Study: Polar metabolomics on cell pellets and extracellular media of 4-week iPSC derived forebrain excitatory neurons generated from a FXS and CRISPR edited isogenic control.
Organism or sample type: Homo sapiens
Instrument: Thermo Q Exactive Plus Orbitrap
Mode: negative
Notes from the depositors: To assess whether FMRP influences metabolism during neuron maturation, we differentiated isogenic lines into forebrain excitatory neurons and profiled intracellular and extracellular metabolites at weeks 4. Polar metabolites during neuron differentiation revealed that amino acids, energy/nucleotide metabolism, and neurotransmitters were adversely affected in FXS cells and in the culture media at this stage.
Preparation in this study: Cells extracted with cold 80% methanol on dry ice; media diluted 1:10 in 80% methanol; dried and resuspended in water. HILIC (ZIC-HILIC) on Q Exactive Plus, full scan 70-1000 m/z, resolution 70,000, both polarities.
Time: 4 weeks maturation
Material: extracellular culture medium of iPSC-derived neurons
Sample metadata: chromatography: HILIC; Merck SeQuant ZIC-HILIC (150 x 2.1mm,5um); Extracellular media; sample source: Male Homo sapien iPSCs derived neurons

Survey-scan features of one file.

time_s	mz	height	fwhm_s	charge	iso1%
451	267.100	1.5e5	8	-	-
451	215.093	1.5e5	30	-	-
451	219.088	1.4e5	17	-	-
451	169.833	1.4e5	7	-	-
451	257.116	1.4e5	3	-	-
451	251.105	1.4e5	4	-	-
451	227.105	1.4e5	6	-	-
451	178.073	1.2e5	7	-	-
451	102.018	1.2e5	26	-	-
451	189.041	1.2e5	17	-	-
451	135.038	1.1e5	19	-	-
451	174.041	1.1e5	12	-	-
451	84.019	1.1e5	13	-	-
451	192.077	1.1e5	20	-	-
451	121.059	1.1e5	10	-	-
451	137.071	1.1e5	17	-	-
451	226.110	1.1e5	8	-	-
451	254.105	1.0e5	4	-	-
451	164.065	9.7e4	14	-	-
451	97.003	9.7e4	19	-	-
451	222.078	9.6e4	11	-	-
451	239.069	9.5e4	4	-	-
451	168.041	9.5e4	13	-	-
451	264.101	9.5e4	9	-	-
451	96.044	9.5e4	26	-	-
451	266.116	9.3e4	9	-	-
451	234.100	9.2e4	4	-	-
451	123.067	9.2e4	12	-	-
451	109.003	9.2e4	9	-	-
451	84.027	9.1e4	19	-	-
451	259.095	9.1e4	9	-	-
451	182.056	8.9e4	6	-	-
451	231.089	8.8e4	6	-	-
451	238.085	8.7e4	4	-	-
451	94.040	8.7e4	16	-	-
451	231.100	8.4e4	7	-	-
452	162.838	8.2e5	26	-	-
452	199.805	5.0e5	9	-	-
452	164.835	3.5e5	6	-	-
452	76.003	2.1e5	16	-	-
452	345.080	1.3e5	12	-	-
452	201.802	1.3e5	7	-	-
452	167.057	1.2e5	10	-	-
452	167.836	1.1e5	6	-	-
452	236.105	1.0e5	19	-	-
456	117.045	1.2e5	19	-	-
458	215.033	3.9e5	14	-	-
458	178.006	3.4e5	11	-	-
458	217.030	1.2e5	14	-	-
458	308.099	1.1e5	10	-	-
458	115.014	1.1e5	13	-	-
458	79.029	9.5e4	16	-	-
458	185.118	8.6e4	21	-	-
458	76.987	8.5e4	6	-	-
458	317.050	1.5e5	10	-	-
459	281.073	2.3e5	14	-	-
459	308.116	2.2e5	8	-	-
459	172.035	2.0e5	14	-	-
459	238.128	9.8e4	14	-	-
461	118.045	4.2e5	9	-	-
461	185.046	2.0e5	23	-	-
461	369.994	1.6e5	9	1	11
461	246.099	1.4e5	13	-	-
461	218.068	1.4e5	23	-	-
461	144.019	1.3e5	23	-	-
461	237.109	1.1e5	6	-	-
461	258.100	1.0e5	14	-	-
461	227.069	1.0e5	3	-	-
461	245.115	9.9e4	10	-	-
461	249.090	8.9e4	10	-	-
461	192.051	8.8e4	11	-	-
462	275.066	3.3e5	10	-	-
462	300.002	2.8e5	10	-	-
462	222.024	2.6e5	10	-	-
462	541.174	1.9e5	9	-	-
462	329.139	1.6e5	10	1	8
462	519.178	1.6e5	8	1	37
462	293.016	1.5e5	10	1	10
462	294.014	1.5e5	10	-	-
462	412.088	1.3e5	7	-	-
462	422.114	1.2e5	13	-	-
462	293.029	1.2e5	8	-	-
462	178.017	1.1e5	6	-	-
462	379.139	9.3e4	9	-	-
462	238.010	9.0e4	11	-	-
462	535.155	9.0e4	9	1	15
462	292.085	3.3e5	7	1	12
462	318.013	1.1e5	10	-	-
464	193.065	5.1e5	10	-	-
464	119.047	4.0e5	11	-	-
464	298.115	3.5e5	11	1	17
464	211.075	3.2e5	10	-	-
464	203.028	2.7e5	10	-	-
464	158.043	2.3e5	17	-	-
464	244.099	2.1e5	7	1	21
464	394.115	1.6e5	9	-	-
464	122.063	1.6e5	11	-	-
464	245.095	7.9e5	8	-	-
464	378.138	2.7e5	10	-	-
464	460.168	2.3e5	10	-	-
465	243.100	2.2e5	3	-	-
465	306.081	1.5e5	7	-	-
465	334.106	1.2e5	7	-	-
465	219.088	1.2e5	7	-	-
465	201.089	1.1e5	10	-	-
465	220.083	1.1e5	3	-	-
465	248.079	9.6e4	3	-	-
465	229.073	9.3e4	3	-	-
465	290.089	5.9e5	10	1	13
466	271.091	2.2e5	7	1	5
466	269.015	1.5e5	10	-	-
466	259.079	1.5e5	14	1	23
468	239.040	2.3e5	17	-	-
468	329.041	1.3e5	9	-	-
468	154.086	9.7e4	14	-	-
468	311.077	9.7e4	7	-	-
468	271.103	9.2e4	9	-	-
468	436.143	1.6e5	6	1	16
468	375.154	8.5e4	7	-	-
469	154.068	3.8e5	20	-	-
469	223.074	1.5e5	4	-	-
469	154.049	1.5e5	11	-	-
469	154.073	1.4e5	7	-	-
469	342.092	1.2e5	6	-	-
469	154.051	1.1e5	17	-	-
469	149.071	1.0e5	13	-	-
469	119.043	9.6e4	10	-	-
471	156.065	2.9e5	31	-	-
471	154.056	2.8e5	14	-	-
471	154.053	1.6e5	14	-	-
472	160.081	3.7e5	19	-	-
472	307.103	1.1e5	11	-	-
472	317.085	1.1e5	10	-	-
472	197.022	1.0e5	11	-	-
472	347.088	8.8e4	13	-	-
472	307.114	1.4e5	9	-	-
474	110.071	6.8e5	26	-	-
474	155.058	6.2e5	20	-	-
474	171.006	4.7e5	11	-	-
474	309.132	3.7e5	11	-	-
474	318.096	2.6e5	11	1	11
474	366.049	2.1e5	11	-	-
474	411.166	1.8e5	9	1	13
474	256.096	1.5e5	12	1	5
475	328.028	1.9e5	16	1	4
475	92.046	8.6e4	10	-	-
475	508.166	8.6e4	11	1	19
476	117.020	2.8e5	6	-	-
476	160.062	2.0e5	10	-	-
476	104.024	1.8e5	6	-	-
476	133.065	1.2e5	234	-	-
476	118.004	1.2e5	9	-	-
476	154.075	1.1e5	11	-	-
476	94.040	1.1e5	14	-	-
476	153.999	1.1e5	17	-	-
476	123.030	1.0e5	10	-	-
476	212.057	9.2e4	10	-	-
476	220.084	9.2e4	4	-	-
476	192.077	8.8e4	10	-	-
477	353.096	1.4e5	10	1	8
478	520.122	9.5e4	13	-	-
478	189.041	8.7e4	6	-	-
479	367.047	4.5e5	15	1	15
479	216.036	1.7e5	13	-	-
479	228.990	9.5e4	17	-	-
481	87.044	8.2e5	10	-	-
482	344.096	1.1e5	7	1	8
484	370.087	2.9e5	10	1	13
485	71.013	1.8e5	19	-	-
485	165.018	1.8e5	17	-	-
485	207.036	1.2e5	24	-	-
486	93.008	7.9e5	11	-	-
486	137.035	7.9e5	30	-	-
486	189.078	7.5e5	11	-	-
486	149.046	6.9e5	11	-	-
486	202.073	6.5e5	16	-	-
486	177.077	6.2e5	13	-	-
486	175.024	6.0e5	13	-	-
486	94.003	6.0e5	6	-	-
486	146.035	5.8e5	11	-	-
486	138.066	5.7e5	13	-	-
486	97.039	5.7e5	14	-	-
486	116.024	5.5e5	10	-	-
486	111.019	5.3e5	13	-	-
486	123.019	4.8e5	11	-	-
486	108.056	4.8e5	14	-	-
486	164.046	4.7e5	11	-	-
486	76.003	4.3e5	6	-	-
486	152.046	4.3e5	11	-	-
486	138.030	4.1e5	13	-	-
486	150.030	4.0e5	7	-	-
486	166.061	4.0e5	11	-	-
486	96.008	3.9e5	7	-	-
486	120.019	3.8e5	10	-	-
486	104.024	3.8e5	4	-	-
486	134.071	3.7e5	14	-	-
486	139.050	3.7e5	11	-	-
486	103.002	3.6e5	13	-	-
486	225.089	3.5e5	10	1	17
486	96.055	3.5e5	11	-	-
486	178.061	3.5e5	11	-	-
486	117.020	3.4e5	10	-	-
486	160.062	3.3e5	9	-	-
486	161.082	3.3e5	11	-	-
486	115.014	3.0e5	6	-	-
486	151.050	3.0e5	13	-	-
486	135.067	3.0e5	10	-	-
486	159.030	2.9e5	10	-	-
486	72.992	2.9e5	13	-	-
486	155.035	2.9e5	10	-	-
486	191.093	2.8e5	13	-	-
486	151.062	2.8e5	11	-	-
486	174.078	2.7e5	13	-	-
486	135.019	2.6e5	10	-	-
486	140.046	2.6e5	11	-	-
486	119.060	2.4e5	14	-	-
486	162.078	2.4e5	11	-	-
486	164.082	2.3e5	13	-	-
486	137.046	2.3e5	11	-	-
486	98.035	2.3e5	6	-	-
486	177.041	2.3e5	11	-	-
486	79.029	2.2e5	6	-	-
486	117.045	2.1e5	11	-	-
486	76.987	2.1e5	4	-	-
486	176.082	2.0e5	11	-	-
486	143.035	2.0e5	10	-	-
486	141.030	2.0e5	4	-	-
486	241.084	1.8e5	11	-	-
486	180.077	1.8e5	30	-	-
486	97.003	1.8e5	4	-	-
486	149.035	1.8e5	11	-	-
486	94.040	1.7e5	4	-	-
486	335.095	1.6e5	13	1	8
486	240.089	1.5e5	9	-	-
486	100.003	1.5e5	14	-	-
486	123.030	1.5e5	10	-	-
486	126.019	1.5e5	14	-	-
486	167.057	1.5e5	6	-	-
486	224.094	1.4e5	10	-	-
486	141.066	1.4e5	19	-	-
486	218.104	1.4e5	11	-	-
486	137.071	1.4e5	14	-	-
486	178.073	1.4e5	10	-	-
486	230.068	1.3e5	10	-	-
486	165.066	1.2e5	6	-	-
486	84.019	1.2e5	13	-	-
486	187.073	1.1e5	17	-	-
486	257.116	1.1e5	9	-	-
486	143.045	1.1e5	6	-	-
486	356.051	1.1e5	13	-	-
486	144.019	1.0e5	11	-	-
486	188.082	9.2e4	11	-	-
486	234.100	9.1e4	10	-	-
486	259.095	8.6e4	9	-	-
486	338.088	8.4e4	11	1	7
487	228.089	3.0e5	11	-	-
487	230.105	2.1e5	11	-	-
487	269.116	1.3e5	9	-	-
487	223.074	1.2e5	13	-	-
487	264.101	1.1e5	10	-	-
488	162.066	7.8e5	11	1	13
488	167.043	7.5e5	20	-	-
488	187.062	6.4e5	11	-	-
488	198.078	5.8e5	13	-	-
488	172.062	5.8e5	11	-	-
488	144.056	5.8e5	14	-	-
488	160.051	5.7e5	13	-	-
488	173.046	5.2e5	13	-	-
488	119.024	5.0e5	13	-	-
488	184.062	4.6e5	11	-	-
488	214.073	4.4e5	11	-	-
488	201.078	4.2e5	11	-	-
488	135.055	4.1e5	13	-	-
488	210.078	4.0e5	13	-	-
488	190.073	4.0e5	11	-	-
488	158.046	3.8e5	11	-	-
488	361.087	3.7e5	10	-	-
488	213.089	3.6e5	13	-	-
488	183.067	3.5e5	13	-	-
488	174.067	3.3e5	11	-	-
488	185.083	3.2e5	13	-	-
488	297.009	3.1e5	11	-	-
488	196.062	3.0e5	13	-	-
488	147.030	2.8e5	11	-	-
488	203.093	2.7e5	13	-	-
488	211.073	2.5e5	11	-	-
488	212.094	2.5e5	11	-	-
488	200.057	2.4e5	13	-	-
488	165.077	2.4e5	13	-	-
488	199.062	2.4e5	10	-	-
488	199.073	2.4e5	10	-	-
488	156.056	2.4e5	14	-	-
488	158.035	2.3e5	10	-	-
488	239.105	2.2e5	9	-	-
488	226.073	2.1e5	9	-	-
488	242.105	2.1e5	9	-	-
488	232.084	2.0e5	10	-	-
488	255.100	2.0e5	10	-	-
488	203.057	2.0e5	11	-	-
488	169.051	2.0e5	13	-	-
488	172.051	2.0e5	11	-	-
488	176.057	1.9e5	11	-	-
488	162.030	1.9e5	10	-	-
488	185.046	1.7e5	10	-	-
488	213.078	1.7e5	10	-	-
488	218.068	1.7e5	10	-	-
488	101.071	1.7e5	11	-	-
488	229.084	1.6e5	13	-	-
488	215.093	1.6e5	10	-	-
488	182.047	1.6e5	10	-	-
488	189.041	1.6e5	10	-	-
488	190.062	1.6e5	10	-	-
488	176.046	1.6e5	7	-	-
488	170.046	1.5e5	10	-	-
488	219.088	1.5e5	9	-	-
488	490.166	1.5e5	13	1	19
488	459.170	1.4e5	7	-	-
488	244.084	1.4e5	9	-	-
488	212.057	1.4e5	11	-	-
488	220.084	1.3e5	6	-	-
488	207.088	1.3e5	10	-	-
488	300.132	1.3e5	11	-	-
488	252.100	1.3e5	10	-	-
488	251.105	1.3e5	9	-	-
488	181.051	1.2e5	6	-	-
488	153.066	1.2e5	14	-	-
488	282.111	1.2e5	9	-	-
488	217.073	1.2e5	13	-	-
488	187.097	1.2e5	21	-	-
488	201.089	1.2e5	10	-	-
488	231.100	1.2e5	5	-	-
488	253.085	1.2e5	9	-	-
488	267.100	1.2e5	10	-	-
488	192.077	1.1e5	10	-	-
488	125.071	1.1e5	16	-	-
488	155.045	1.1e5	19	-	-
488	278.116	1.1e5	6	-	-
488	149.071	1.0e5	13	-	-
488	174.041	1.0e5	7	-	-
488	249.090	1.0e5	10	-	-
488	141.020	9.9e4	6	-	-
488	231.089	9.7e4	9	-	-
488	226.110	9.6e4	9	-	-
488	281.116	9.3e4	9	-	-
488	271.095	8.8e4	9	-	-
488	221.068	8.7e4	6	-	-
488	270.111	8.6e4	4	-	-
488	227.069	8.6e4	10	-	-
488	222.078	8.6e4	9	-	-
488	227.105	8.5e4	22	-	-
488	256.084	8.4e4	7	-	-
488	323.117	2.0e5	14	1	27
488	292.059	1.6e5	9	-	-
489	146.058	2.8e5	11	-	-
489	163.024	2.4e5	13	-	-
489	230.039	9.6e4	13	-	-
490	481.165	2.8e5	10	-	-
490	243.100	1.7e5	13	1	5
491	319.027	2.6e5	17	1	17
491	329.087	1.3e5	10	-	-
491	84.044	1.3e5	17	-	-
491	374.987	1.2e5	11	-	-
491	213.186	1.1e5	66	-	-
491	291.131	9.0e4	7	-	-
491	444.247	1.2e5	13	1	21
492	119.043	1.1e5	10	-	-
494	113.034	8.3e5	7	-	-
494	154.055	1.6e5	24	-	-
494	466.124	1.2e5	10	-	-
494	535.153	9.9e4	10	1	36
494	467.149	9.1e4	7	-	-
494	299.098	6.4e5	10	-	-
496	114.019	5.6e5	21	-	-
496	377.086	1.7e5	14	1	25
496	135.030	1.3e5	9	-	-
497	404.105	2.3e5	12	1	12
498	285.082	2.1e5	9	1	11
498	99.044	1.3e5	16	-	-
498	119.034	1.1e5	21	-	-
499	308.098	6.0e5	10	1	12
499	153.027	2.1e5	13	-	-
499	363.092	1.1e5	12	1	8
499	305.012	1.1e5	8	-	-
501	227.992	1.8e5	36	-	-
501	107.037	1.2e5	13	-	-
501	193.020	8.9e4	9	-	-
502	162.959	1.4e5	9	-	-
502	265.084	1.2e5	11	-	-
504	176.043	6.4e5	13	-	-
504	154.946	4.1e5	12	-	-
504	216.036	1.7e5	10	-	-
504	328.028	1.4e5	46	1	6
504	295.103	9.7e4	9	-	-
504	332.118	9.6e4	20	-	-
504	174.954	8.9e4	9	-	-
505	173.957	1.1e5	14	-	-
507	258.071	1.4e5	8	-	-
507	272.087	1.2e5	16	-	-
507	345.142	9.5e4	11	1	9
507	245.075	8.8e4	9	-	-
